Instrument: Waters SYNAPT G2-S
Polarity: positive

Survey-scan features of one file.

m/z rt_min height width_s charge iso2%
335.863 2.75 1.0e3 72 1 -
170.978 2.75 3.8e2 84 - -
348.886 2.75 2.8e2 28 - -
386.838 2.75 2.2e2 107 - -
243.884 2.75 2.2e2 36 - -
424.897 2.75 2.2e2 31 - -
132.904 2.75 2.1e2 72 - -
480.785 2.75 2.0e2 44 - -
273.889 2.83 4.4e2 28 - -
116.932 2.83 4.1e2 92 - -
132.048 2.83 4.0e2 56 - -
552.750 2.83 3.5e2 56 - -
296.904 2.83 3.5e2 103 - -
152.980 2.83 3.1e2 358 - -
319.849 2.83 3.0e2 28 - -
386.848 2.83 2.5e2 64 - -
238.886 2.83 2.5e2 41 - -
252.876 2.83 2.3e2 28 - -
196.894 2.83 2.0e2 48 - -
257.148 2.89 5.9e2 79 - -
399.800 2.89 5.6e2 140 - -
269.909 2.89 5.6e2 67 - -
385.849 2.89 4.0e2 67 - -
340.839 2.89 3.6e2 52 - -
302.079 2.89 3.6e2 103 - -
437.820 2.89 3.2e2 56 - -
281.863 2.89 3.1e2 49 - -
270.912 2.89 2.9e2 48 - -
461.771 2.89 2.6e2 87 - -
367.801 2.89 2.1e2 39 - -
101.965 2.89 2.0e2 64 - -
356.806 2.89 1.6e2 43 - -
357.844 2.95 7.1e2 175 - -
334.821 2.95 4.1e2 48 - -
391.820 2.95 3.2e2 48 - -
224.129 2.95 3.0e2 140 - -
408.823 2.95 2.9e2 67 - -
169.907 2.95 2.3e2 75 - -
412.761 2.95 2.1e2 31 - -
194.909 2.95 2.0e2 23 - -
